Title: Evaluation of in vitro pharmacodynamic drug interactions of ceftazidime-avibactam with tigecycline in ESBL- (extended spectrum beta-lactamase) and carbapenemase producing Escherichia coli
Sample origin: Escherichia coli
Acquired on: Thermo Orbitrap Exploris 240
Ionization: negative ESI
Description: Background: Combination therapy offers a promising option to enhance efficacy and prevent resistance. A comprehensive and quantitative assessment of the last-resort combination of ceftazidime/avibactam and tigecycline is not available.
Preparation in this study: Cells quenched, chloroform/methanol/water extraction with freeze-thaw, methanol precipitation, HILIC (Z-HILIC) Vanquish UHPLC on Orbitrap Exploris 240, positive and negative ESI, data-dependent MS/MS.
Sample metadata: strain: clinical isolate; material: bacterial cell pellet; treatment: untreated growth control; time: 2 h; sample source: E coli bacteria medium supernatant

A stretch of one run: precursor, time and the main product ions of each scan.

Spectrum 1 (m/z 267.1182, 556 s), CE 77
76.031:54 117.849:7 122.064:100 144.114:6

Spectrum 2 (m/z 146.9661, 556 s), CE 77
45.994:4 61.988:100 65.002:3 103.667:3

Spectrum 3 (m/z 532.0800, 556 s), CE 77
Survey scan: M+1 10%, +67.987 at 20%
59.014:19 60.979:7 76.031:14 122.065:100 141.018:14 166.028:8 204.068:40 220.066:7 392.034:6

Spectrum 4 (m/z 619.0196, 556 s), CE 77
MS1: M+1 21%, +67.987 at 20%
127.001:48 141.017:100 208.137:6 222.149:6 516.745:5

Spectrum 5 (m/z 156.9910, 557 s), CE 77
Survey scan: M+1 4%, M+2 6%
59.014:100 112.922:19

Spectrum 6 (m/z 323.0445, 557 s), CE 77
76.970:22 154.947:12 238.950:11 280.997:100 299.008:76 323.043:10

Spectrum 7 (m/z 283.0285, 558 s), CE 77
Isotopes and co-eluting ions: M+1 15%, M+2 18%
59.014:100 69.075:10 69.900:10 106.915:10 201.026:51

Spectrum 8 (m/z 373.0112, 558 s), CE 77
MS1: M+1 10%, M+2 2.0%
59.014:100 127.001:86 141.017:69 284.787:5

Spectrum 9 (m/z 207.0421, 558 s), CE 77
61.988:100 76.032:7 122.064:11

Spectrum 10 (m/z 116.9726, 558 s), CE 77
53.032:40 59.014:100 99.926:45

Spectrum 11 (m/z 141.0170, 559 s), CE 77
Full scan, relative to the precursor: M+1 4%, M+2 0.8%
59.014:100

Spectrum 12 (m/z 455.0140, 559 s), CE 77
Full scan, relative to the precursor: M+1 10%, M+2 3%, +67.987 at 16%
59.014:100 126.940:7 127.001:76 141.017:89 240.135:7 305.673:8

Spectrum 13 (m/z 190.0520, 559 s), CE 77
44.998:16 76.032:83 86.979:13 122.064:100

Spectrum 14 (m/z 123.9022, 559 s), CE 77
41.182:6 42.192:5 90.967:6 91.781:7 93.325:5 94.030:5 123.902:100

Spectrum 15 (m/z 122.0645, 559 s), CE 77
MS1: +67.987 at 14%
76.032:100 122.065:22

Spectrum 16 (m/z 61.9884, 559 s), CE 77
45.994:9 61.988:100

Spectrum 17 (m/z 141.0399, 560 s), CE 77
59.014:100

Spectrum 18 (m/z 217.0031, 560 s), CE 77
50.845:9 59.014:100 102.515:9 174.993:30 199.563:8

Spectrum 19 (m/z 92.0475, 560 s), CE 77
46.985:5 60.994:4 92.048:100

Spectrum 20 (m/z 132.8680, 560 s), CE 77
60.802:4 63.117:3 74.302:4 92.450:4 132.868:100

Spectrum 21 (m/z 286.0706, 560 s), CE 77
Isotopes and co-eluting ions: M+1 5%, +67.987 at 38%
67.080:22 74.385:21 76.032:21 87.437:22 90.190:20 122.065:100 176.320:20 192.255:20

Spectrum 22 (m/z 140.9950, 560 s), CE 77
59.014:100

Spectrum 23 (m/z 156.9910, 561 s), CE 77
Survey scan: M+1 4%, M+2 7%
59.014:100 73.024:4 109.866:4 112.923:12

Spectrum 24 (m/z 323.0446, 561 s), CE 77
76.970:24 135.863:7 154.948:12 238.950:9 280.998:100 299.008:58

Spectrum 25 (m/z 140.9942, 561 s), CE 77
59.014:100

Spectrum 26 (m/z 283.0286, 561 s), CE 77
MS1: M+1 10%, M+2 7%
59.014:100 201.026:47 213.909:12 258.885:12

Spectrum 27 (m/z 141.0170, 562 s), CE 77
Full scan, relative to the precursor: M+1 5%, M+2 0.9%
59.014:100

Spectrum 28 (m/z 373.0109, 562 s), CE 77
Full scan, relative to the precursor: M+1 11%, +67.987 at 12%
59.014:100 60.922:11 95.024:10 126.881:11 127.001:80 141.017:62 200.095:10 259.924:9 357.079:12

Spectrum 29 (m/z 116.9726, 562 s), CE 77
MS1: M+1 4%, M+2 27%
50.931:31 59.014:85 99.926:100

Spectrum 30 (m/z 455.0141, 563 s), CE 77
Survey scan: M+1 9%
59.014:100 59.018:19 127.001:95 141.018:62 362.978:22 378.850:23
